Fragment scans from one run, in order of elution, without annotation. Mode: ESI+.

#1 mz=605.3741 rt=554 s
605.3724  1.000
447.2756  0.048
177.1028  0.047
460.2583  0.044
374.2003  0.044
563.3539  0.044
389.2314  0.042
439.2592  0.041
89.0591  0.039
221.1250  0.039
467.2671  0.039
377.1968  0.038
108.0838  0.038
363.1846  0.037
316.1721  0.036
432.2504  0.035
505.3216  0.033
87.0483  0.031

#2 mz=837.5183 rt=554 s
837.5173  1.000
790.8101  0.048
447.2732  0.033
433.2234  0.033
791.1500  0.027
791.4807  0.025
186.1156  0.025
781.4659  0.025
808.4939  0.020
373.2145  0.020
786.5028  0.019
467.7898  0.019
835.8557  0.018
226.9388  0.018
801.5096  0.017
389.2005  0.017
583.8720  0.017
621.4028  0.017

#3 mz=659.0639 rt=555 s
659.0626  1.000
640.3989  0.155
425.2516  0.122
177.1030  0.117
634.7324  0.112
639.4136  0.106
117.0874  0.103
313.1818  0.101
144.0745  0.097
431.2409  0.095
197.1123  0.089
446.2632  0.088
391.2191  0.083
99.0804  0.082
482.2810  0.080
447.2676  0.078
657.4011  0.078
593.3617  0.077

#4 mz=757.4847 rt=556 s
757.4843  1.000
389.2368  0.037
117.0885  0.034
623.3622  0.022
712.7734  0.021
505.3134  0.020
563.3580  0.019
144.0703  0.019
157.1177  0.016
713.1010  0.014
175.1265  0.014
108.0825  0.014
353.1879  0.014
681.4040  0.014
609.3535  0.014
679.4279  0.013
506.3169  0.013
186.1166  0.013

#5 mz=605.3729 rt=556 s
605.3728  1.000
331.1992  0.045
389.2343  0.044
184.8782  0.039
409.2528  0.039
490.2924  0.038
548.3410  0.037
115.0722  0.034
429.2629  0.034
431.2427  0.034
537.3026  0.033
491.2959  0.031
255.1381  0.031
561.3299  0.031
403.2194  0.031
301.1574  0.030
478.2754  0.030
432.7516  0.029

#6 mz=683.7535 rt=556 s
683.7535  1.000
117.0865  0.064
433.2498  0.042
389.2343  0.041
629.0647  0.041
491.2809  0.041
133.0828  0.040
628.7255  0.038
391.2159  0.032
447.2686  0.031
638.3730  0.030
418.2393  0.029
629.7363  0.027
439.2626  0.026
679.4305  0.026
563.3580  0.025
239.1232  0.025
233.1655  0.024

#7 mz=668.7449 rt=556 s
668.7438  1.000
666.3897  0.037
666.0495  0.035
463.2712  0.026
389.2380  0.026
437.2159  0.025
349.1720  0.025
331.1741  0.024
405.2148  0.023
117.0871  0.023
351.1980  0.023
338.1852  0.022
553.2939  0.022
667.0436  0.022
195.1208  0.022
505.3082  0.022
131.0689  0.021
534.2936  0.021

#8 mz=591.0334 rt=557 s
591.0302  1.000
447.2740  0.062
117.0908  0.059
526.3068  0.057
389.2386  0.055
319.1601  0.052
390.2480  0.051
176.1278  0.046
157.1214  0.046
195.1430  0.043
381.2155  0.042
448.2737  0.041
340.1658  0.040
108.0842  0.040
371.2222  0.039
438.8155  0.039
275.1311  0.038
588.5923  0.038

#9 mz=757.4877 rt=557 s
757.4865  1.000
117.0883  0.021
563.3474  0.018
679.4333  0.016
389.2332  0.014
737.4672  0.014
133.0816  0.013
447.2740  0.012
99.0778  0.012
404.2216  0.011
505.3161  0.011
755.4304  0.010
506.3120  0.010
621.3951  0.010
215.1382  0.009
313.1845  0.009
551.3271  0.009
368.1910  0.009

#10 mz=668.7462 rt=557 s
668.7448  1.000
666.3905  0.028
667.0842  0.027
469.2588  0.026
186.1152  0.026
447.2755  0.026
477.2688  0.026
89.0592  0.026
177.1069  0.024
467.7712  0.024
117.0880  0.024
417.2455  0.023
504.2664  0.023
133.0831  0.022
567.3087  0.022
476.7676  0.022
666.0502  0.021
407.2234  0.021

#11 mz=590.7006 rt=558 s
590.7006  1.000
117.0875  0.088
447.2711  0.084
587.8457  0.075
505.3112  0.061
449.2624  0.059
431.2557  0.059
371.2250  0.058
419.2095  0.053
588.3661  0.051
588.0263  0.048
561.3289  0.047
197.1119  0.046
362.1767  0.046
175.1239  0.044
401.2341  0.044
589.0680  0.044
587.7805  0.043

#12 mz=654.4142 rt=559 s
654.4117  1.000
651.7294  0.059
447.2847  0.058
115.0726  0.043
393.1987  0.038
99.0806  0.035
377.2032  0.035
477.2816  0.034
622.3600  0.031
652.4022  0.030
451.2389  0.030
349.1689  0.029
389.2343  0.029
177.1086  0.028
563.3664  0.027
133.0847  0.027
634.3962  0.026
331.2072  0.026

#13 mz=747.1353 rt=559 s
747.1332  1.000
389.2383  0.148
447.2785  0.122
117.0895  0.120
563.3605  0.100
505.3195  0.095
679.4402  0.075
175.1293  0.067
233.1671  0.059
621.3978  0.056
448.2845  0.055
186.1168  0.049
313.1905  0.046
680.4424  0.044
331.2014  0.044
506.3188  0.040
622.3980  0.040
115.0726  0.040

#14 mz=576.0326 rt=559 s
576.0306  1.000
447.2791  0.115
389.2390  0.107
347.1975  0.094
342.7054  0.088
409.2483  0.081
491.2714  0.075
505.3195  0.071
371.2314  0.068
561.3417  0.068
373.2245  0.066
117.0915  0.062
563.3706  0.059
533.5541  0.057
301.1367  0.055
172.1093  0.054
493.3282  0.054
195.1194  0.053

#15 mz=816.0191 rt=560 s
816.0184  1.000
761.8048  0.088
814.5181  0.066
787.0120  0.064
117.0899  0.061
175.1305  0.052
419.2441  0.050
477.2844  0.044
679.4471  0.044
746.7874  0.039
651.4150  0.039
99.0809  0.038
389.2326  0.038
389.2051  0.036
791.1647  0.035
448.2821  0.035
786.5129  0.034
157.1201  0.033

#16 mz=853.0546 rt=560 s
853.0544  1.000
117.0909  0.041
166.0864  0.029
522.3024  0.026
850.1265  0.025
390.2503  0.022
99.0794  0.021
851.5340  0.021
810.5078  0.020
215.1571  0.020
419.2473  0.020
388.2417  0.019
157.1187  0.019
447.2739  0.019
619.3978  0.018
505.3094  0.017
621.3906  0.017
845.9411  0.017

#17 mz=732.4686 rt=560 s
732.4679  1.000
133.0870  0.036
117.0887  0.031
115.0734  0.029
729.9691  0.023
410.2455  0.022
729.7915  0.022
673.1053  0.021
476.7991  0.020
697.4131  0.019
713.4243  0.019
629.3756  0.019
727.4303  0.019
463.2824  0.018
446.2677  0.017
542.3101  0.017
144.0776  0.017
435.2478  0.017

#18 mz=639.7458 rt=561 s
639.7446  1.000
433.2658  0.056
184.8900  0.054
99.0831  0.053
637.0558  0.049
447.2843  0.049
175.1287  0.045
636.3983  0.045
637.3939  0.044
523.2970  0.039
624.3788  0.039
519.8238  0.037
619.4017  0.037
301.1494  0.036
342.2164  0.035
563.3657  0.034
381.2321  0.033
396.2244  0.033

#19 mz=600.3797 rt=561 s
600.3788  1.000
389.2383  0.078
482.3005  0.062
583.3798  0.060
580.7065  0.056
518.3246  0.055
115.0731  0.050
505.3224  0.047
526.3390  0.047
477.2579  0.045
157.0981  0.043
361.1792  0.043
578.3998  0.042
284.8116  0.041
499.9704  0.041
525.3334  0.039
103.0393  0.038
501.2736  0.038

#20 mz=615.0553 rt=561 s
615.0544  1.000
613.3810  0.141
562.3582  0.114
505.3250  0.108
595.7133  0.096
405.2421  0.089
419.2484  0.089
432.7662  0.085
361.2094  0.083
389.2435  0.075
133.0863  0.072
563.3682  0.070
593.3801  0.069
417.2366  0.069
177.1115  0.066
425.2553  0.066
117.0891  0.065
351.2254  0.060

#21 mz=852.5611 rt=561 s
852.5603  1.000
795.5016  0.075
118.0944  0.064
375.1903  0.057
794.8374  0.046
579.3503  0.045
810.1761  0.044
796.1693  0.044
233.1677  0.042
447.2817  0.042
545.3431  0.040
175.1327  0.039
849.5276  0.039
117.0910  0.039
115.0757  0.038
753.4794  0.037
347.2013  0.036
679.4461  0.035

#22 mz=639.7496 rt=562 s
639.7467  1.000
389.2444  0.048
637.1747  0.045
637.6796  0.045
175.1319  0.038
117.0899  0.036
172.1042  0.036
447.2880  0.035
133.0846  0.035
505.3297  0.034
177.1123  0.033
255.1537  0.032
637.4074  0.027
396.7507  0.026
636.9276  0.026
479.2770  0.024
581.3353  0.024
89.0587  0.023

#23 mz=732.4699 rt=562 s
732.4698  1.000
117.0905  0.055
157.1224  0.049
685.7452  0.040
449.2628  0.039
175.1295  0.038
728.7890  0.038
709.4564  0.037
673.4444  0.034
115.0744  0.031
533.3101  0.031
143.0867  0.029
188.0980  0.028
495.2849  0.028
542.3248  0.028
695.4385  0.028
133.0844  0.027
177.1140  0.027

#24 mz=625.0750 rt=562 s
625.0717  1.000
622.0257  0.151
623.3693  0.081
623.0239  0.076
117.0901  0.073
410.7523  0.051
433.2701  0.047
115.0745  0.046
233.1767  0.041
517.8156  0.036
409.7521  0.036
537.3176  0.036
609.3605  0.035
535.3278  0.034
175.1303  0.032
313.1974  0.031
345.2068  0.031
420.2587  0.031

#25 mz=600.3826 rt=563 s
600.3824  1.000
389.2453  0.134
313.1921  0.132
255.1533  0.130
453.7877  0.123
395.2388  0.121
375.2340  0.107
424.2688  0.105
103.0389  0.103
175.1357  0.101
424.7516  0.096
303.1347  0.094
380.2407  0.094
371.2423  0.093
419.2537  0.092
519.3154  0.088
564.3561  0.086
117.0930  0.085

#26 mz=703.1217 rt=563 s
703.1202  1.000
389.2430  0.031
700.4323  0.031
700.7778  0.029
648.4357  0.028
447.2750  0.027
701.1018  0.026
117.0922  0.025
695.4468  0.023
177.1098  0.022
151.0927  0.022
166.0865  0.021
654.4481  0.021
349.1775  0.020
700.0957  0.020
391.2201  0.020
667.4263  0.020
403.2484  0.019

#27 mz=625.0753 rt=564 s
625.0727  1.000
622.0205  0.104
447.2854  0.063
623.0272  0.056
623.3710  0.049
389.2495  0.043
374.2168  0.042
133.0844  0.040
419.2539  0.038
490.3116  0.036
561.3660  0.034
131.0898  0.030
175.1307  0.030
261.1349  0.029
421.2357  0.028
429.2846  0.027
117.0905  0.026
331.2089  0.026

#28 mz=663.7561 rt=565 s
663.7555  1.000
639.7333  0.127
447.2907  0.105
661.1774  0.091
360.2074  0.083
640.0749  0.082
661.9443  0.077
644.0832  0.076
319.1817  0.074
505.3321  0.073
475.2859  0.070
438.2802  0.069
403.7390  0.067
257.1412  0.064
635.8771  0.063
133.0871  0.062
197.1125  0.061
361.1992  0.059

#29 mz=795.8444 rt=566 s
795.8425  1.000
794.0187  0.182
793.5178  0.180
117.0924  0.131
433.2737  0.081
491.3184  0.077
331.2100  0.067
233.1733  0.066
737.4965  0.060
157.1230  0.059
186.1209  0.055
299.1838  0.055
723.4787  0.054
175.1337  0.052
549.3477  0.052
389.2445  0.051
498.3043  0.049
505.3287  0.049

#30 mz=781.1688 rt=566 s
781.1700  1.000
175.1305  0.059
133.0852  0.054
447.2847  0.053
157.1211  0.047
188.1016  0.046
563.3661  0.041
233.1749  0.037
177.1120  0.037
498.3136  0.037
117.0908  0.035
622.3943  0.032
732.1238  0.032
108.0856  0.031
621.4050  0.031
505.3271  0.031
779.0082  0.028
461.2851  0.027

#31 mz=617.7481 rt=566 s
133.0861  1.000
117.0902  0.720
319.1688  0.707
377.2130  0.622
389.2436  0.606
432.2634  0.606
429.2750  0.596
490.3028  0.593
546.3588  0.560
433.2743  0.531
447.2860  0.518
151.0843  0.505
438.7839  0.482
409.2708  0.469
435.2516  0.417
505.3342  0.414
563.3726  0.407
374.2233  0.401

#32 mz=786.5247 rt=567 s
786.5247  1.000
505.3260  0.036
766.4875  0.022
186.1206  0.020
447.2858  0.017
233.1698  0.016
117.0908  0.016
563.3671  0.014
621.4028  0.013
766.8258  0.012
313.1952  0.012
448.2840  0.012
389.2416  0.011
175.1313  0.010
244.1635  0.009
679.4492  0.009
99.0802  0.008
766.1620  0.008

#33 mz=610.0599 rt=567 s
610.0598  1.000
117.0893  0.067
604.4066  0.044
468.2882  0.044
389.2457  0.043
371.2320  0.037
377.2044  0.037
505.3241  0.036
447.2846  0.035
333.1813  0.032
275.1422  0.030
331.2010  0.030
188.1007  0.029
391.2214  0.029
526.3322  0.028
435.2497  0.028
563.3618  0.027
99.0800  0.025

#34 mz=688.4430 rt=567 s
688.4429  1.000
117.0914  0.030
686.0818  0.029
446.2770  0.023
686.4254  0.023
468.2851  0.022
685.4180  0.021
393.2042  0.020
679.4520  0.018
519.3242  0.018
669.3882  0.018
221.1385  0.017
447.2792  0.017
175.1332  0.017
319.1665  0.017
396.2350  0.017
672.4146  0.017
563.3574  0.016

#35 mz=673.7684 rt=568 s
673.7666  1.000
672.1675  0.065
671.9180  0.043
157.1221  0.031
667.4200  0.029
637.3992  0.026
419.2586  0.025
625.3990  0.025
195.1230  0.024
115.0773  0.023
563.3594  0.023
449.2680  0.021
391.2213  0.021
653.3986  0.020
389.2445  0.019
447.2850  0.019
671.4208  0.019
89.0599  0.019

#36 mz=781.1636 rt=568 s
781.1652  1.000
679.4495  0.072
505.3243  0.069
447.2837  0.068
389.2457  0.063
621.4014  0.063
563.3672  0.058
177.1133  0.057
133.0835  0.054
117.0893  0.052
779.4984  0.044
593.8733  0.042
186.1198  0.042
564.3633  0.041
215.1429  0.039
623.3851  0.034
629.3892  0.033
778.1263  0.033

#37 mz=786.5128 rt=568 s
786.5136  1.000
447.2760  0.026
389.2374  0.024
766.4807  0.019
563.3567  0.018
505.3124  0.017
679.4363  0.016
621.4009  0.016
117.0894  0.013
233.1662  0.012
331.1966  0.011
738.4809  0.009
157.0976  0.008
737.4698  0.008
506.3217  0.008
766.8161  0.008
115.0736  0.007
680.4371  0.007

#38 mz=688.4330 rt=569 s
688.4323  1.000
389.2369  0.040
393.1943  0.036
175.1302  0.026
685.4124  0.024
115.0765  0.024
563.3577  0.023
683.4041  0.022
469.2643  0.022
685.4196  0.022
527.3102  0.021
375.2262  0.020
498.2917  0.019
411.2332  0.018
440.2552  0.018
451.2384  0.018
103.0416  0.017
521.3151  0.017

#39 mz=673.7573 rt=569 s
673.7564  1.000
672.1656  0.051
117.0890  0.035
389.2321  0.032
115.0725  0.029
465.2569  0.026
447.2768  0.025
133.0821  0.024
363.1878  0.024
418.2440  0.023
491.2915  0.022
175.1279  0.022
671.8970  0.022
396.7280  0.020
417.7525  0.020
639.3826  0.019
375.2201  0.019
446.2644  0.019

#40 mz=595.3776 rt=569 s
595.3759  1.000
447.2830  0.081
351.2057  0.053
389.2409  0.039
592.1158  0.033
388.2345  0.028
137.1055  0.027
117.0882  0.023
505.3205  0.023
518.8083  0.023
448.2805  0.022
312.3176  0.022
409.2547  0.022
563.3546  0.022
335.6758  0.021
580.3527  0.021
504.3008  0.021
133.0824  0.020

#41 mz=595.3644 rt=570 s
595.3627  1.000
447.2687  0.073
389.2331  0.053
563.3503  0.048
313.1805  0.048
405.2296  0.037
103.0379  0.034
375.1707  0.033
475.7823  0.032
505.3129  0.032
489.2739  0.031
402.2266  0.031
504.3005  0.030
518.2997  0.029
463.2695  0.029
388.2215  0.028
460.2625  0.028
289.1409  0.027

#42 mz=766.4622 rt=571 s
766.4635  1.000
117.0882  0.043
722.4387  0.042
175.1235  0.040
625.3504  0.035
144.0716  0.028
173.0896  0.028
403.2182  0.028
535.2887  0.027
722.7710  0.026
534.2971  0.026
115.0736  0.025
417.2260  0.024
723.4600  0.024
712.7641  0.024
108.0821  0.022
418.7131  0.022
490.2816  0.022

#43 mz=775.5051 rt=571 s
389.2314  1.000
563.3450  0.951
505.3082  0.702
447.2698  0.687
751.7886  0.666
117.0866  0.631
679.4202  0.579
186.1156  0.503
737.4646  0.494
115.0727  0.472
751.4543  0.460
680.4306  0.438
175.1267  0.423
621.3839  0.380
313.1815  0.341
233.1629  0.330
622.3893  0.325
390.2377  0.309

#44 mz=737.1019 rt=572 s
737.1022  1.000
461.2598  0.030
688.0693  0.030
734.1003  0.028
403.2184  0.028
133.0780  0.026
688.7307  0.023
175.1215  0.023
681.4042  0.022
677.4026  0.022
483.7655  0.021
115.0685  0.020
563.3351  0.019
475.2824  0.019
177.1048  0.018
734.7455  0.018
678.0663  0.018
377.1858  0.017

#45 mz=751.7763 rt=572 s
751.7750  1.000
389.2063  0.036
707.4131  0.032
89.0545  0.030
563.3273  0.030
748.7538  0.028
749.4238  0.028
749.7609  0.026
622.3649  0.025
741.4112  0.025
151.0721  0.024
551.3060  0.024
703.0815  0.024
349.1655  0.023
425.2348  0.023
469.7551  0.023
157.1106  0.022
345.1641  0.022

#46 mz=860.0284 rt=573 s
860.0282  1.000
858.5114  0.039
389.2267  0.032
815.1436  0.026
117.0857  0.026
723.4340  0.025
825.4921  0.019
390.2307  0.019
815.7808  0.018
99.0787  0.018
652.3842  0.018
767.4755  0.018
233.1568  0.017
856.2005  0.015
679.4227  0.015
829.8250  0.015
856.5214  0.014
477.2771  0.014

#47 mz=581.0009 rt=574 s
581.0002  1.000
579.2930  0.125
505.2876  0.043
467.2553  0.041
496.7811  0.040
419.2201  0.036
522.2902  0.032
285.1389  0.032
521.2822  0.031
447.2515  0.028
349.1467  0.028
535.2907  0.027
563.8117  0.027
453.2359  0.025
395.2168  0.025
578.3381  0.023
445.2336  0.023
117.0818  0.022

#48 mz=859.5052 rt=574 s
859.5070  1.000
651.3659  0.042
815.4541  0.041
175.1188  0.033
816.1198  0.030
563.3234  0.030
800.1252  0.027
814.7860  0.026
447.2478  0.025
477.2509  0.024
815.8082  0.024
186.1064  0.022
679.3925  0.022
811.7593  0.022
790.7434  0.021
856.5059  0.021
157.1239  0.021
751.9568  0.021

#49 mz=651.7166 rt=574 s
447.2538  1.000
389.2150  0.920
563.3261  0.803
483.2575  0.740
650.0950  0.737
649.3644  0.730
649.0212  0.727
629.3584  0.713
512.2697  0.703
363.1646  0.693
425.7266  0.673
173.0817  0.667
425.2235  0.667
331.1797  0.644
367.1833  0.644
454.7433  0.626
629.6960  0.600
144.0706  0.590

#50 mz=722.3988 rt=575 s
722.3999  1.000
103.0295  0.028
117.0779  0.020
367.1824  0.018
180.0912  0.018
719.7200  0.018
432.2258  0.017
719.6284  0.017
609.3257  0.017
388.2012  0.017
103.0654  0.017
360.1674  0.017
447.2286  0.017
719.4217  0.017
410.2113  0.017
382.1964  0.016
89.0519  0.016
490.2579  0.016

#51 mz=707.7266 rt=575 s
707.7250  1.000
425.2118  0.028
233.1529  0.026
541.2921  0.022
157.1053  0.021
389.2073  0.020
475.2528  0.019
579.3049  0.018
569.3424  0.017
117.0792  0.017
453.2411  0.017
367.1776  0.016
652.3605  0.016
477.2451  0.016
474.2707  0.016
133.0730  0.015
512.2762  0.015
706.0400  0.015

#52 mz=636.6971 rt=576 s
447.2446  1.000
331.1724  0.957
490.2560  0.957
389.2064  0.954
374.1869  0.837
177.0928  0.806
634.0068  0.800
505.2799  0.745
429.2317  0.686
409.2237  0.680
133.0761  0.677
432.2238  0.649
117.0796  0.640
461.2371  0.606
438.2400  0.591
151.0705  0.588
519.2740  0.572
615.3424  0.554

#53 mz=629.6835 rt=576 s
629.6829  1.000
628.0865  0.043
389.2073  0.037
447.2408  0.037
99.0717  0.027
115.0641  0.025
175.1137  0.023
563.3131  0.022
433.2238  0.021
526.7870  0.020
623.3226  0.020
621.3535  0.019
505.2769  0.018
627.8312  0.018
331.1737  0.018
117.0813  0.017
381.2003  0.017
158.9524  0.016

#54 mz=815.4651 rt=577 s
815.4684  1.000
505.2777  0.023
679.3804  0.021
737.4189  0.020
186.1064  0.019
795.4556  0.019
447.2444  0.018
621.3492  0.018
563.3107  0.016
99.0734  0.016
117.0796  0.016
771.0938  0.015
564.3185  0.013
389.2088  0.012
157.1073  0.012
87.0424  0.012
233.1486  0.011
157.0890  0.011

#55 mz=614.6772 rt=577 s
614.6747  1.000
117.0805  0.060
447.2462  0.057
389.2086  0.053
446.7315  0.039
463.2283  0.036
388.1953  0.034
195.1020  0.032
108.0765  0.031
504.2673  0.031
563.3084  0.031
405.2000  0.027
433.2299  0.025
391.1910  0.025
467.2446  0.024
611.3515  0.024
133.0722  0.024
431.2366  0.023

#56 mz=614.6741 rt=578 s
614.6727  1.000
447.2410  0.040
505.2721  0.040
388.1988  0.033
117.0784  0.030
579.3050  0.028
108.0757  0.025
535.2797  0.024
331.1670  0.023
521.2682  0.023
612.8188  0.023
463.2290  0.021
313.1641  0.019
503.2601  0.017
375.1874  0.017
191.1056  0.017
504.2692  0.016
607.3445  0.016

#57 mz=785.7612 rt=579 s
785.7623  1.000
117.0787  0.037
166.0715  0.030
115.0645  0.029
144.0599  0.029
731.3882  0.028
610.3193  0.027
389.1872  0.025
783.7122  0.021
739.3970  0.020
637.3392  0.020
353.1690  0.020
577.3053  0.020
151.0701  0.019
424.2153  0.018
692.7117  0.017
357.1830  0.017
440.2198  0.017

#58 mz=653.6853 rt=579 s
653.6859  1.000
629.6788  0.121
380.2000  0.100
629.3446  0.096
505.2714  0.087
630.0095  0.081
447.2403  0.074
424.2156  0.065
389.2058  0.060
117.0808  0.055
634.0153  0.052
409.2220  0.052
87.0372  0.050
363.1591  0.049
622.3442  0.047
431.2195  0.047
533.7704  0.047
607.3226  0.046

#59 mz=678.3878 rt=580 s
678.3870  1.000
675.3652  0.051
117.0811  0.029
675.6246  0.026
446.2403  0.025
676.3853  0.025
519.2688  0.025
175.1163  0.023
447.2467  0.023
675.8666  0.022
676.0569  0.022
676.1180  0.021
115.0691  0.020
630.0248  0.019
460.2450  0.019
410.7173  0.018
144.0635  0.018
405.2092  0.018

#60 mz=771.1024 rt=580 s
771.1033  1.000
768.4042  0.041
405.2039  0.027
133.0745  0.025
578.3148  0.025
177.0984  0.024
89.0564  0.023
768.0826  0.023
454.2357  0.023
520.2766  0.023
410.2077  0.022
377.1764  0.022
461.2461  0.021
695.3884  0.021
151.0695  0.020
513.2607  0.020
115.0656  0.019
417.2290  0.019

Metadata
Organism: Mus musculus
MS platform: maXis
Time: day after treatment: d8
Method: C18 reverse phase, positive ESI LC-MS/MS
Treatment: drinking water only (control)
Material: feces
Treatment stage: Post-treatment
Tags: Metabolomics
MassIVE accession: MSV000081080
